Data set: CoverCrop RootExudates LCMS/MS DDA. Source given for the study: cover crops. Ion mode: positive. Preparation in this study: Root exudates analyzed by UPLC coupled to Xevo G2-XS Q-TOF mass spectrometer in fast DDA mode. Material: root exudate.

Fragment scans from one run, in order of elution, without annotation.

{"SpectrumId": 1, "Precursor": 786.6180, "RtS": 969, "Mz": [291.109, 292.192, 372.183, 389.267, 410.369, 530.241, 531.401, 543.474, 698.434, 724.662, 737.945, 738.507, 742.542, 786.619], "y": [2, 3, 2, 3, 3, 2, 5, 4, 2, 3, 2, 3, 2, 100]}

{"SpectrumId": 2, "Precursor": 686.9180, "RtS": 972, "Mz": [91.975, 245.113, 291.120, 421.224, 513.418, 615.049, 616.678, 681.421], "y": [53, 100, 71, 62, 71, 56, 76, 53]}

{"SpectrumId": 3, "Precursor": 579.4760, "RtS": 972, "Mz": [123.942, 173.017, 230.007, 273.082, 276.971, 301.052, 301.078, 302.072, 310.312, 395.014, 513.437, 539.383, 552.289, 562.525], "y": [42, 31, 29, 34, 29, 37, 29, 31, 31, 46, 35, 100, 32, 32]}

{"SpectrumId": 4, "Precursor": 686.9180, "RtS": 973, "Mz": [174.945, 312.298, 558.240, 587.447, 602.548, 626.585, 686.928], "y": [78, 67, 70, 74, 67, 100, 78]}

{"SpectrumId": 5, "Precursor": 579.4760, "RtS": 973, "Mz": [151.152, 207.052, 211.134, 287.121, 295.308, 296.303, 323.042, 347.011, 369.057, 385.957, 470.941, 541.377, 552.258, 553.311], "y": [30, 35, 29, 24, 48, 38, 24, 43, 22, 100, 25, 25, 25, 24]}

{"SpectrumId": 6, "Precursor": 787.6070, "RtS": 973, "Mz": [379.737, 425.062, 430.901, 465.226, 561.264, 561.362, 584.918, 618.930, 644.407, 727.657, 746.988, 768.830, 784.399, 787.605], "y": [20, 18, 17, 19, 22, 17, 28, 72, 21, 36, 27, 23, 18, 100]}

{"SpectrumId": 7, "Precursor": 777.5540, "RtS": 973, "Mz": [283.262, 298.750, 337.165, 578.895, 608.875, 657.534, 665.980, 696.953, 747.573, 777.563], "y": [6, 13, 3, 5, 3, 4, 4, 5, 5, 100]}

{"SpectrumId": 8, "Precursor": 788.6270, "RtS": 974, "Mz": [248.064, 255.082, 277.927, 301.069, 572.980, 606.960, 704.603, 705.105, 706.488, 761.587, 761.853, 762.600], "y": [56, 50, 33, 33, 33, 37, 100, 82, 43, 33, 46, 33]}

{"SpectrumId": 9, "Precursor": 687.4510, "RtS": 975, "Mz": [282.190, 441.311, 557.514, 593.066, 620.765, 687.456], "y": [20, 32, 23, 22, 23, 100]}

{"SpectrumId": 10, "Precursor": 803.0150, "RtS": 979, "Mz": [189.163, 361.857, 369.980, 404.047, 405.288, 421.324, 548.892, 563.377, 597.800, 611.411, 680.067, 735.405, 735.508, 787.550], "y": [49, 44, 56, 56, 63, 77, 46, 63, 58, 44, 44, 77, 100, 44]}

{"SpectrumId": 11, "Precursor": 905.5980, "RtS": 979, "Mz": [295.104, 341.026, 355.071, 429.096, 430.092, 541.109, 640.547, 651.158, 691.669, 717.612, 814.162, 825.735, 876.895, 905.612], "y": [14, 13, 25, 7, 16, 6, 5, 10, 9, 12, 8, 9, 6, 100]}

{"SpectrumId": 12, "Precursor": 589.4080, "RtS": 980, "Mz": [123.940, 309.082, 324.108, 539.344, 543.082], "y": [63, 67, 100, 60, 60]}

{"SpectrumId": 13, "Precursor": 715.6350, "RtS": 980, "Mz": [117.086, 216.922, 255.242, 265.869, 530.711, 546.957, 572.836, 612.628, 712.155, 715.637], "y": [5, 5, 6, 6, 25, 6, 7, 7, 7, 100]}

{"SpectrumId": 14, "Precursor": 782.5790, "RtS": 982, "Mz": [118.089, 193.202, 229.821, 244.168, 483.348, 487.431, 525.349, 545.262, 578.045, 620.373, 649.854, 709.996, 748.593, 775.511], "y": [16, 17, 23, 18, 17, 26, 41, 100, 17, 20, 20, 27, 20, 17]}

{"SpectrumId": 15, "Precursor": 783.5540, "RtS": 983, "Mz": [117.093, 324.319, 407.256, 408.660, 460.919, 486.038, 510.378, 599.479, 655.478, 670.976, 697.038, 783.553], "y": [27, 16, 16, 16, 27, 15, 16, 15, 18, 90, 19, 100]}

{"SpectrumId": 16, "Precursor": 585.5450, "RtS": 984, "Mz": [64.983, 247.123, 298.206, 449.779, 538.338, 550.621], "y": [53, 56, 53, 100, 71, 62]}

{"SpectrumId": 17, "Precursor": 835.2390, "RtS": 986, "Mz": [221.090, 222.085, 223.089, 281.069, 283.050, 355.072, 356.070, 357.065, 357.080, 358.058, 358.074, 431.090, 504.111, 835.242], "y": [43, 28, 21, 15, 30, 100, 95, 68, 34, 15, 49, 14, 15, 67]}

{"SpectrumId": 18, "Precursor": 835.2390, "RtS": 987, "Mz": [221.092, 222.088, 223.077, 282.055, 355.071, 356.064, 356.078, 357.071, 358.069, 430.087, 431.082, 432.097, 505.108, 506.110], "y": [25, 14, 13, 20, 80, 49, 67, 100, 41, 14, 28, 19, 20, 42]}

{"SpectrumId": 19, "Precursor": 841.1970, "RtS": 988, "Mz": [313.023, 321.236, 330.199, 424.032, 521.313, 530.756, 560.482, 563.288, 599.507, 606.345, 740.049, 812.493, 827.527, 841.199], "y": [8, 5, 5, 5, 5, 5, 5, 6, 6, 5, 5, 5, 8, 100]}

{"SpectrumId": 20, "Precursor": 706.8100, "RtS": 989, "Mz": [158.090, 231.084, 397.013, 405.179, 410.922, 503.925, 523.333, 551.510, 608.353, 615.403, 663.449, 664.456, 704.858, 706.816], "y": [3, 5, 4, 5, 3, 4, 6, 4, 4, 6, 19, 4, 4, 100]}

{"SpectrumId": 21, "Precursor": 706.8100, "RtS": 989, "Mz": [216.924, 269.956, 277.218, 480.571, 560.476, 587.414, 624.968, 661.509, 672.631, 678.458, 694.267, 706.819], "y": [3, 4, 5, 3, 6, 3, 6, 3, 3, 5, 9, 100]}

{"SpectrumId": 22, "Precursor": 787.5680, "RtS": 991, "Mz": [226.948, 226.967, 311.930, 325.202, 362.932, 430.893, 430.918, 447.910, 498.913, 515.892, 583.876, 652.859, 690.273, 705.276], "y": [46, 33, 21, 22, 96, 21, 32, 100, 42, 52, 30, 31, 40, 67]}

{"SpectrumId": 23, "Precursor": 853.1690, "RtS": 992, "Mz": [148.950, 286.959, 378.741, 430.935, 446.892, 512.912, 536.955, 582.854, 715.339, 753.892, 779.333, 784.562, 833.278, 853.169], "y": [1, 2, 1, 1, 3, 1, 1, 1, 1, 2, 1, 2, 2, 100]}

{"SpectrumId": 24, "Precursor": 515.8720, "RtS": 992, "Mz": [90.979, 107.969, 158.964, 176.072, 226.948, 226.958, 227.952, 243.930, 243.942, 246.915, 275.164, 295.020, 475.470, 476.261], "y": [18, 52, 90, 18, 100, 53, 12, 18, 42, 13, 27, 12, 18, 15]}

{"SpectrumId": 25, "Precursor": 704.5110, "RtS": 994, "Mz": [563.502, 563.524, 564.503, 564.528], "y": [100, 18, 40, 13]}

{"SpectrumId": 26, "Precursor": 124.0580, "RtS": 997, "Mz": [66.034, 77.044, 83.056, 83.063, 107.058, 108.045], "y": [17, 100, 35, 70, 21, 21]}
